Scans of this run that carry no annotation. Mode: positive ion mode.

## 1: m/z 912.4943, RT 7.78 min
254.0478 7
270.0424 11
288.0530 10
408.1255 11
410.1414 23
412.1570 86
412.2816 13
413.1609 13
426.1343 8
428.1520 10
430.1676 31
440.1883 15
442.2037 7
453.1841 9
465.1324 16
482.1999 9
483.2069 15
484.2143 100
485.2195 20
501.2176 46
502.2247 67
503.2290 11
525.2413 31
596.2548 8
607.2458 10
609.2991 11
679.3024 6
697.3134 23
769.3859 17
823.4337 9
841.4434 63
842.4463 22
869.4751 22
870.4761 8
894.4829 8
912.4938 75

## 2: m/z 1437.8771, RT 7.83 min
104.1058 5
124.9999 3
184.0735 45
364.0715 4
406.0819 3
412.1573 17
421.1409 5
435.0970 3
438.1451 8
440.1882 6
442.2041 4
447.1183 3
448.1284 3
453.1836 3
463.1502 3
465.1320 41
466.1338 4
478.3293 4
483.2060 5
485.2243 3
502.3295 6
536.1517 2
575.5032 5
609.2614 51
610.2642 8
637.2928 17
638.2942 3
662.2966 3
666.2733 6
667.2778 3
680.3105 33
681.3140 7
758.5671 3
863.3797 3
1241.7769 4
1437.8734 100

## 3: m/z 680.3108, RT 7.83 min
100.1122 4
147.1170 8
152.1072 4
175.1481 5
187.1483 6
189.1276 6
270.0424 10
288.0533 10
336.0767 11
341.0919 6
364.0720 14
391.0542 7
392.0653 4
392.1393 5
406.0815 6
412.1570 42
413.1620 6
421.1424 15
438.1448 24
440.1889 12
442.2041 11
447.1201 15
448.1282 11
453.1848 4
463.1510 7
465.1320 100
466.1349 13
483.2064 11
485.2231 8
512.2097 7
609.2616 100
610.2645 22
637.2931 32
638.2971 8
662.3018 7
680.3110 51

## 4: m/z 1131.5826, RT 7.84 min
163.0240 5
236.0896 6
410.1404 11
412.1572 53
412.2810 8
413.1616 7
428.1509 6
430.1672 17
440.1888 10
453.1835 7
465.1322 22
483.2068 9
484.2144 59
485.2206 11
501.2180 21
502.2252 43
525.2415 20
607.2454 8
609.2626 14
637.2917 6
679.3028 7
680.3101 8
697.3127 18
769.3864 18
770.3907 5
797.4182 6
823.4359 9
841.4434 45
842.4470 13
869.4749 16
894.4846 8
912.4942 100
913.4970 30
934.4760 7
935.4805 5
1131.5825 86

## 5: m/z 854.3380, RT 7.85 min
154.0499 45
168.0656 4
184.0732 10
210.1126 30
336.0035 9
392.0665 79
393.0695 9
404.0648 5
405.0742 11
431.0895 18
432.0948 4
445.1051 17
448.1291 100
449.1328 14
460.1293 67
461.1352 25
462.1404 3
657.2339 30
658.2385 7

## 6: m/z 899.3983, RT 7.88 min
147.1169 5
189.1277 5
236.0895 6
336.0770 6
364.0713 10
398.1415 9
412.1574 38
413.1614 7
421.1420 10
438.1441 19
440.1894 13
442.2038 9
447.1190 6
448.1278 9
453.1854 7
463.1511 5
465.1321 80
466.1352 11
470.1987 10
483.2059 8
484.2144 12
485.2225 9
488.2090 7
502.2253 7
512.2111 5
609.2615 100
610.2646 19
637.2932 26
638.2969 6
662.3016 7
680.3109 95
681.3140 21
702.2922 7
827.4284 11
828.4330 8
899.4068 17

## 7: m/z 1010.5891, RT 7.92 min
147.1170 3
336.0766 5
341.0918 3
364.0717 7
412.1571 23
413.1606 3
421.1418 8
438.1445 14
440.1892 8
442.2040 7
447.1182 4
448.1279 5
453.1847 4
463.1505 5
465.1320 59
466.1346 7
483.2068 6
485.2233 5
512.2090 4
609.2615 91
610.2646 17
637.2930 26
638.2964 5
662.3013 7
680.3109 100
681.3137 22

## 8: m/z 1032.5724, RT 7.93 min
236.0895 12
380.2196 20
434.2664 5
744.4263 6
761.4398 3
762.4352 100
763.4384 21
835.4651 22
836.4662 6

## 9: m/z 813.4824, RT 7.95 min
81.0701 4
86.0965 9
184.0736 100
270.0425 4
288.0528 4
313.2745 10
341.0915 5
408.1252 6
410.1413 9
411.1544 3
412.1573 40
413.1619 8
426.1371 4
428.1524 6
430.1682 23
431.1710 3
440.1913 5
443.1407 4
444.1473 6
453.1855 7
466.2039 4
471.1863 4
483.2076 21
484.2128 15
498.1964 5
501.2178 36
502.2242 18
524.2363 6
525.2424 9
557.2424 4
668.4004 12
722.4402 9
739.4423 5
742.4384 5
795.4694 3
813.4865 10

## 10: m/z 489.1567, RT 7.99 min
270.0427 4
288.0535 4
336.0041 19
345.0171 8
350.0552 3
374.0559 5
391.0573 6
392.0666 100
393.0694 12
448.1292 77
449.1324 13
465.1317 15
466.1357 9
489.1548 6

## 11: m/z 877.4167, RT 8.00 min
100.1123 5
187.1485 6
311.0447 6
336.0062 7
336.0765 13
364.0719 22
392.0666 55
392.1391 9
393.0696 6
406.0812 8
412.1570 22
420.1379 6
421.1416 12
435.0848 6
438.1448 61
439.1469 8
440.1911 9
442.2047 6
447.1137 6
448.1291 72
449.1330 11
462.1445 6
465.1323 70
466.1349 10
483.2073 20
605.2310 10
606.2367 7
607.2469 15
609.2619 75
610.2651 15
637.2934 18
644.2904 5
662.3013 46
663.3050 12
680.3112 100
681.3142 24

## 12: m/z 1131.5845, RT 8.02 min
236.0893 6
410.1409 10
412.1570 49
412.2818 7
413.1607 7
428.1519 5
430.1681 16
440.1884 9
453.1838 6
465.1322 21
483.2068 10
484.2146 57
485.2203 10
501.2182 18
502.2251 40
525.2416 24
596.2519 5
607.2445 8
609.2620 14
637.2930 5
679.3018 6
680.3111 9
697.3135 18
703.2997 5
769.3864 19
770.3895 5
797.4177 5
823.4349 8
841.4432 47
842.4465 14
869.4757 16
894.4839 8
912.4938 100
913.4966 30
934.4738 7
1131.5826 88

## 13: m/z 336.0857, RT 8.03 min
67.0545 4
69.0700 3
81.0700 6
95.0857 4
109.1015 3
169.9745 4
187.9854 9
211.0011 8
215.9808 5
224.1286 10
229.9597 100
233.9910 15
238.9721 5
238.9959 32
254.0327 4
257.0069 11
280.0234 9
290.0536 7
294.0623 3
295.0583 30
296.0602 3
313.0697 55
314.0720 5
336.0855 53

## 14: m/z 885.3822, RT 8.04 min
86.0967 7
184.0736 8
222.0737 6
236.0892 5
283.0194 5
364.0731 8
392.0650 5
398.1414 27
399.1441 5
407.1261 9
412.1591 12
424.1292 19
426.1734 11
433.1077 5
434.1124 7
438.1445 5
442.2030 8
448.1264 6
451.1163 56
452.1186 8
465.1326 25
469.1921 7
470.1967 5
485.2197 5
595.2470 100
596.2496 22
609.2620 15
623.2776 27
624.2787 8
648.2831 6
666.2961 85
667.3005 21
680.3117 10
688.2748 6
689.2786 6
885.3764 26

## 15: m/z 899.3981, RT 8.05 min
147.1171 5
236.0896 7
336.0765 6
341.0920 5
364.0717 10
398.1417 8
412.1573 41
413.1615 8
421.1422 11
438.1445 22
440.1893 13
442.2047 11
447.1183 6
448.1279 8
453.1848 7
463.1500 6
465.1321 82
466.1348 12
470.1989 10
483.2070 10
484.2147 11
485.2223 9
488.2088 6
502.2253 6
512.2115 7
609.2616 100
610.2648 21
637.2932 28
638.2979 7
662.3010 6
680.3110 86
681.3138 23
702.2936 7
827.4288 8
828.4321 7
899.4037 13

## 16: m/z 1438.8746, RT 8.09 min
104.1071 8
125.0001 5
184.0735 60
364.0713 4
406.0811 3
412.1569 21
413.1602 6
421.1410 6
435.0982 4
438.1448 11
440.1899 7
442.2042 5
448.1255 4
453.1831 5
463.1520 4
465.1319 48
466.1344 12
478.3290 5
483.2070 5
484.2130 4
485.2222 4
502.3292 5
575.5029 6
609.2615 56
610.2646 20
637.2930 19
638.2972 8
662.2996 3
666.2728 8
667.2784 5
680.3106 40
681.3131 16
758.5671 3
1241.7744 5
1242.7787 4
1438.8752 100

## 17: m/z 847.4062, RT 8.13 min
86.0966 8
184.0734 18
286.0611 5
287.0453 3
311.0439 8
322.0612 12
336.0037 12
345.0173 3
350.0556 19
370.1196 3
377.0795 4
378.0500 11
378.1230 10
391.0819 5
392.0664 82
393.0683 12
406.0793 3
406.1266 5
419.1507 4
424.1291 71
425.1315 8
434.1130 33
435.1199 7
448.1292 100
449.1314 15
451.1158 22
452.1184 4
453.1959 4
462.1440 6
485.1855 12
487.1511 4
581.2288 4
593.2313 23
594.2327 6
607.2490 4
650.3019 13

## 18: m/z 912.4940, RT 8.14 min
254.0475 7
270.0423 10
288.0526 10
408.1257 11
410.1411 25
412.1570 94
412.2815 14
413.1609 14
426.1347 7
428.1519 12
430.1677 32
440.1882 15
442.2039 7
453.1838 9
465.1321 15
482.1994 9
483.2068 15
484.2144 100
485.2195 20
501.2174 45
502.2248 72
503.2292 10
525.2415 25
596.2540 9
607.2461 11
609.2994 12
679.3021 9
697.3134 23
769.3854 18
823.4338 7
841.4430 61
842.4460 21
869.4745 22
870.4798 7
894.4827 9
912.4938 74

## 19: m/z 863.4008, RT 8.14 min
187.1484 5
311.0441 5
336.0051 6
336.0758 7
350.0556 6
364.0725 13
378.0511 7
378.1232 10
392.0663 47
393.0687 5
398.1415 21
406.1260 5
407.1267 10
424.1290 53
425.1314 6
426.1754 8
434.1130 34
438.1433 10
442.2043 5
448.1287 46
449.1341 11
451.1163 56
452.1201 8
457.1551 5
465.1307 9
469.1908 19
591.2158 8
593.2308 15
595.2466 67
596.2504 15
623.2774 18
630.2722 6
648.2854 42
649.2888 10
666.2960 100
667.2990 28

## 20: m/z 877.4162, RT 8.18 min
100.1121 7
187.1482 7
311.0448 7
336.0052 8
336.0761 17
364.0715 30
391.0960 9
392.0666 61
392.1406 15
406.0816 10
412.1574 19
420.1377 8
421.1416 15
433.1405 6
435.0850 8
438.1446 82
439.1463 12
440.1899 8
448.1286 100
449.1329 16
462.1443 9
465.1320 66
466.1350 8
483.2068 25
605.2302 17
606.2373 11
607.2466 22
609.2614 55
610.2636 14
619.2465 8
637.2924 18
644.2904 7
662.3008 69
663.3041 18
680.3107 87
681.3138 22

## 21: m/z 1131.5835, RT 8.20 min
236.0893 7
410.1409 10
412.1570 50
412.2811 8
413.1602 8
428.1525 6
430.1678 16
440.1885 12
453.1838 8
465.1322 21
483.2073 8
484.2141 56
485.2191 11
501.2175 20
502.2253 38
503.2303 6
525.2413 23
607.2468 8
609.2605 16
637.2946 6
679.3024 7
680.3099 11
697.3143 19
703.2997 6
769.3859 20
770.3905 6
797.4139 6
823.4352 8
841.4428 47
842.4454 14
869.4758 16
894.4838 9
912.4938 100
913.4966 31
934.4771 6
1131.5824 89

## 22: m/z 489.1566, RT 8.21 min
270.0423 6
288.0532 5
334.9956 3
336.0038 18
345.0164 9
350.0563 3
374.0568 5
391.0569 8
392.0665 100
393.0692 12
448.1291 79
449.1322 12
465.1318 23
466.1349 10
489.1552 7

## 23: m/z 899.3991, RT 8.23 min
163.0270 5
236.0893 8
336.0759 6
341.0919 5
364.0716 10
398.1415 9
412.1572 43
413.1606 7
421.1414 11
434.2661 6
438.1441 20
440.1892 13
442.2046 9
447.1180 7
448.1284 10
453.1848 7
463.1522 5
465.1318 79
466.1349 11
470.1991 11
483.2064 9
484.2139 13
485.2215 10
488.2090 6
502.2244 6
512.2100 5
609.2613 100
610.2642 20
637.2929 27
638.2969 7
662.3008 7
680.3106 92
681.3135 21
702.2938 9
827.4279 10
828.4330 7

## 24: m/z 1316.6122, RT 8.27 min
336.0764 4
341.0916 3
364.0713 6
412.1566 23
421.1417 7
438.1439 13
440.1889 7
442.2037 6
447.1181 4
448.1279 5
453.1837 5
463.1491 5
465.1316 60
466.1346 6
483.2060 6
485.2230 5
512.2090 4
607.2549 3
608.2640 3
609.2609 91
610.2642 14
637.2925 25
638.2963 5
662.3007 7
680.3102 100
681.3130 17

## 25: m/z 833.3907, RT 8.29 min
100.1122 7
184.0735 26
198.1126 26
300.0769 4
311.0449 11
336.0051 7
336.0762 18
363.0645 5
364.0714 27
391.1014 7
392.0663 41
392.1398 14
393.0699 5
395.1259 4
405.0997 6
410.1539 4
420.1347 10
433.1667 6
435.0847 19
438.1447 100
439.1465 15
448.1291 86
449.1349 15
465.1318 41
466.1356 7
471.1703 30
472.1740 5
489.1620 9
512.1977 5
581.2421 8
593.2311 6
607.2466 50
608.2499 13
621.2612 5
636.2845 19
637.2994 11

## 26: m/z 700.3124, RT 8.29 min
184.0733 4
210.1486 5
659.2869 100
660.2904 26
700.3130 18

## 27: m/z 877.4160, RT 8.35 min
311.0447 5
336.0049 6
336.0760 12
364.0716 21
391.1036 5
392.0659 45
392.1393 10
393.0693 5
406.0815 8
412.1568 23
420.1378 5
421.1416 13
435.0844 7
438.1443 49
440.1889 9
442.2041 6
447.1176 7
448.1287 63
449.1339 8
462.1441 5
465.1318 64
466.1345 8
471.1696 6
483.2068 22
485.2224 5
512.2090 5
605.2301 8
606.2372 5
607.2463 16
609.2610 70
610.2643 13
637.2927 20
662.3007 38
663.3034 8
680.3105 100
681.3130 23

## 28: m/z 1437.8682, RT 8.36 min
104.1071 6
124.9999 4
184.0734 41
364.0705 3
412.1567 16
413.1606 2
421.1414 5
435.0970 2
438.1439 8
440.1891 6
442.2047 3
448.1290 2
453.1819 3
463.1450 3
465.1317 36
466.1350 4
478.3282 3
483.2054 3
484.2128 2
485.2246 3
502.3296 5
536.1475 2
575.5032 5
609.2610 45
610.2643 6
637.2924 15
638.2974 3
662.3014 3
666.2725 6
667.2790 2
680.3102 33
681.3124 5
758.5661 3
863.3740 3
1241.7788 6
1437.8722 100

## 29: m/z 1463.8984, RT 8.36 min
104.1070 6
124.9998 4
184.0734 45
336.0770 3
364.0715 3
412.1568 16
421.1416 5
435.0954 3
438.1442 9
440.1891 6
442.2036 4
447.1176 2
448.1287 3
453.1844 4
463.1484 3
465.1317 39
466.1340 4
483.2064 4
485.2255 3
502.3290 4
504.3446 5
536.1494 2
601.5187 5
609.2610 49
610.2643 8
637.2930 17
638.2972 3
662.3006 3
666.2729 6
667.2793 3
680.3104 37
681.3127 8
784.5835 3
863.3784 3
1267.7920 6
1463.8894 100

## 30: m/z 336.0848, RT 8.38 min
67.0543 4
81.0700 5
95.0855 4
169.9746 4
187.9853 8
197.9680 3
211.0013 9
215.9800 5
229.9595 100
230.9625 3
233.9909 14
238.9960 30
254.0321 4
257.0067 11
280.0225 8
290.0533 7
295.0578 28
313.0694 53
314.0721 5
336.0851 51

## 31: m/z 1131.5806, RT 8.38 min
410.1404 10
412.1569 56
412.2808 8
413.1609 11
428.1495 7
430.1677 17
438.1403 7
440.1902 11
442.2008 7
453.1848 10
465.1317 39
466.1316 9
483.2069 10
484.2142 63
485.2203 13
501.2175 20
502.2253 39
525.2411 24
607.2461 10
609.2595 31
610.2629 15
637.2925 12
680.3099 29
681.3126 17
697.3138 18
769.3857 21
823.4337 9
841.4425 45
842.4466 13
869.4750 15
870.4786 6
894.4822 8
912.4938 100
913.4960 28
934.4781 7
1131.5822 82

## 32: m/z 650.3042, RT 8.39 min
86.0965 18
184.0733 36
189.1635 8
212.9717 5
217.1960 8
264.2690 33
270.0423 14
286.0615 12
288.0524 8
311.0444 19
322.0601 20
350.0565 29
367.0932 5
377.0797 8
378.0515 15
378.1216 17
406.0802 10
406.1240 5
412.1585 9
424.1289 100
425.1321 13
432.1000 9
434.1138 14
451.1169 59
452.1182 5
462.1458 10
465.1335 19
476.1248 15
485.1868 17
487.1529 10
581.2289 5
593.2303 37
594.2363 11
607.2501 9
609.2708 19
650.3005 12

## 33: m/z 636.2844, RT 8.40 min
57.0703 4
121.1013 5
147.1169 9
152.1071 4
175.1482 15
217.1588 4
270.0427 10
288.0530 11
293.0602 3
336.0761 5
337.0237 10
364.0713 6
391.0553 6
393.0867 6
421.1414 9
422.1782 3
435.0847 21
438.1434 18
440.1884 30
447.1191 9
448.1274 4
463.1424 12
465.1319 100
471.1706 8
472.1763 4
481.2156 8
525.1804 9
551.1849 3
581.2423 21
607.2468 16
636.2910 11

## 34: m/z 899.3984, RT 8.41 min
147.1169 4
163.0240 4
187.1482 4
189.1275 4
236.0893 6
270.0424 4
336.0766 5
341.0919 5
364.0714 10
392.1396 4
406.0813 4
412.1570 34
413.1600 5
421.1423 11
438.1444 19
440.1892 11
442.2041 9
447.1199 8
448.1275 8
463.1506 6
465.1318 76
466.1347 10
483.2067 9
484.2135 5
485.2224 7
512.2097 5
609.2614 100
610.2646 20
637.2930 27
638.2957 7
662.3008 6
680.3107 90
681.3135 22
702.2933 6
703.2977 4
899.3938 15

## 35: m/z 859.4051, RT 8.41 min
86.0965 4
184.0733 5
187.1483 4
215.1795 5
336.0041 9
336.0762 3
345.0162 4
364.0714 5
374.0550 4
391.0540 3
392.0664 83
393.0690 10
438.1452 18
448.1290 100
449.1340 21
465.1322 9
489.1549 10
605.2314 17
606.2355 8
662.3005 11
663.3056 4

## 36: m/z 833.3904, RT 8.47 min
86.0966 4
100.1122 6
184.0734 38
300.0764 5
311.0446 10
336.0054 6
336.0763 16
337.0821 4
363.0613 4
364.0712 24
391.0995 6
392.0662 38
392.1390 11
393.0689 4
405.1002 6
420.1342 9
433.1656 6
435.0847 17
438.1446 100
439.1473 12
448.1290 76
449.1342 12
465.1315 36
466.1351 6
471.1705 27
472.1725 5
489.1634 7
512.1974 4
551.1860 4
593.2299 5
607.2466 41
608.2502 10
621.2581 4
635.2762 4
636.2841 20
637.2868 5

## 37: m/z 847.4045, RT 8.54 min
86.0964 7
184.0734 29
286.0602 3
311.0444 10
322.0603 12
336.0044 12
350.0560 17
374.0548 3
378.0504 8
378.1218 8
381.1096 3
391.0878 5
392.0663 80
393.0678 9
406.0816 4
424.1290 65
425.1325 11
434.1130 33
435.1174 7
438.1432 6
448.1288 100
449.1310 14
451.1163 23
452.1188 4
453.1982 5
462.1429 7
465.1297 5
475.1402 4
485.1849 13
487.1542 5
581.2309 4
593.2303 22
594.2343 8
607.2458 6
650.3007 13
651.3013 4

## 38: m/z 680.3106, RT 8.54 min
147.1170 7
152.1071 4
187.1481 5
189.1276 5
270.0427 8
288.0529 9
336.0765 10
341.0916 5
364.0714 13
391.0544 6
392.0645 4
392.1394 5
406.0806 5
412.1570 36
413.1605 5
421.1420 13
438.1446 26
440.1890 11
442.2042 9
447.1184 12
448.1286 12
453.1839 4
462.1450 4
463.1513 5
465.1318 90
466.1354 12
483.2069 11
485.2236 8
512.2093 7
606.2368 4
609.2614 100
610.2645 22
637.2928 30
638.2966 7
662.3016 8
680.3106 52

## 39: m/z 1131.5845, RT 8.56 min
236.0895 6
410.1411 9
412.1570 48
412.2816 7
413.1617 7
428.1528 6
430.1675 16
440.1886 10
453.1841 7
465.1320 20
483.2072 7
484.2144 55
485.2203 10
501.2180 20
502.2248 37
525.2416 24
596.2555 6
607.2462 8
609.2623 13
637.2921 6
679.3029 6
680.3096 9
697.3135 18
769.3862 19
770.3906 6
797.4177 5
823.4330 9
841.4429 47
842.4460 14
869.4752 15
870.4777 5
894.4847 9
912.4939 100
913.4971 32
934.4765 6
1131.5829 79

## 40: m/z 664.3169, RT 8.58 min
100.1122 9
184.0733 6
212.9720 7
230.9828 7
270.0429 5
287.0446 8
295.0732 9
300.0776 8
311.0443 15
336.0761 28
337.0817 6
363.0638 11
364.0717 31
383.1432 5
391.0487 5
391.1008 8
392.0644 14
392.1380 13
405.1008 7
420.0909 16
438.1447 100
439.1472 16
447.1185 6
448.1286 21
449.1350 6
465.1323 56
466.1366 8
467.2128 6
476.1604 15
495.2663 10
499.2023 18
565.1982 7
607.2462 33
608.2501 9
621.2625 14
664.3140 10

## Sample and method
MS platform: Q Exactive
Study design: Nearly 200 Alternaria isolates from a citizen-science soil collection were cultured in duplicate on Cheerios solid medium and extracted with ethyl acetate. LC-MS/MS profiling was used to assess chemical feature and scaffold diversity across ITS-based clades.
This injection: material: altertoxin II; run type: standard; method: C18 reverse phase, positive ESI, Q Exactive; extract: ethyl acetate
Dataset: Chemical and Genetic Fungal Diversity
